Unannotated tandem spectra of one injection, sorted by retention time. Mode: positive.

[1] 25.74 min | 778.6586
171.1201:157 209.0120:207 221.0479:325 225.0062:162 227.0232:155 237.0432:999 239.0590:801 253.0384:767 255.0545:282 271.0482:534

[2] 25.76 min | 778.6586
731.6202:71 743.6611:999 760.1763:21 760.9943:190 761.7162:336 762.7382:24 763.8931:21

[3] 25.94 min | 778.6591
171.1202:206 209.0120:195 221.0490:466 225.0075:312 237.0435:999 239.0591:929 243.0176:246 253.0383:944 255.0536:392 271.0497:619

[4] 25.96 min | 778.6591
731.7065:67 743.6338:999 744.3167:44 760.8397:162 761.6546:394 762.8203:26

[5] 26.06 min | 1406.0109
383.1406:488 707.6032:560 785.6843:477 1071.9957:259 1269.1384:312 1362.2733:269 1364.0823:460 1371.2520:780 1387.9355:618 1389.1335:999

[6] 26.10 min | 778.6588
171.1200:201 209.0118:200 221.0487:323 227.0232:238 237.0433:999 239.0588:826 243.0169:192 253.0387:673 255.0537:452 271.0487:630

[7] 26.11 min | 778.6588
731.6393:79 742.8297:93 743.7053:999 744.5975:21 760.8022:185 761.6687:420 762.8188:31 763.6951:21

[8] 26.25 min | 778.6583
209.0118:248 221.0490:428 225.0073:208 227.0226:190 237.0431:999 239.0590:872 243.0171:176 253.0387:919 255.0544:323 271.0485:650

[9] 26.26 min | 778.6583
731.6040:88 743.0007:104 743.7041:999 760.8110:190 761.6627:415 763.1629:21

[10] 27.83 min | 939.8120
590.7181:135 592.9662:142 601.7524:97 603.7634:131 628.5820:112 640.7776:144 657.7792:228 879.7963:93 910.8389:109 922.9476:999

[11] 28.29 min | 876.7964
551.6088:83 552.6391:225 553.6110:199 575.6292:104 577.6428:999 589.6217:106 591.5976:127 603.6332:390 605.6446:111 859.8777:218

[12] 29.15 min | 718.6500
369.3906:999 577.6403:45 700.8762:46 701.6796:182

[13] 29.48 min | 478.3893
349.3177:59 391.3335:999 418.3244:265 419.3508:56 420.3893:57 433.3818:79 442.4343:77 447.2673:130 460.3954:196 461.3950:172

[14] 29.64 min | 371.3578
161.1201:505 162.1184:458 216.2044:640 234.2639:511 243.2422:490 244.2375:999 258.2573:752 259.2614:475 260.2659:762 288.3122:653

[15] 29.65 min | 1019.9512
369.3544:794 649.7171:338 651.7303:646 689.7752:959 697.7488:513 703.7544:518 731.7676:599 737.7980:999 743.7716:420 757.8892:333

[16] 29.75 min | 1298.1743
357.1105:335 963.9872:547 1045.6484:288 1268.2072:291 1268.9683:235 1275.7834:234 1279.1349:977 1280.0825:909 1281.1268:606 1282.2759:999

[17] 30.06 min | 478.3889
361.0757:46 379.3738:34 389.9297:128 391.3264:999 420.3580:145 421.2292:42 433.4019:78 436.7097:33 460.7219:59 461.3585:84

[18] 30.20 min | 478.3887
360.2690:67 378.4101:34 391.2201:999 418.3731:161 419.3774:83 420.2777:110 421.0230:45 447.4121:160 460.4103:173 461.3418:160

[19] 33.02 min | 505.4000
387.2628:401 388.3695:308 445.3118:381 446.6532:281 447.7998:392 463.0486:621 469.4029:424 487.5017:854 488.4378:999 497.1081:260

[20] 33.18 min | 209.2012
139.0888:135 149.0102:999 166.9867:424 182.2041:93 191.0175:915

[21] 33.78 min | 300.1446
171.0451:176 231.1334:314 245.2259:402 256.2979:263 281.2052:162 283.1859:999 283.7989:140

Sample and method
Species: Homo sapiens
MS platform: LTQ Orbitrap Velos
Material: cultured cells (lipid extract)
Time: 72 h
Dose: 5 uM
Method: positive ion mode lipidomics, LC-MS/MS
Strain: Huh7 cell line
Title: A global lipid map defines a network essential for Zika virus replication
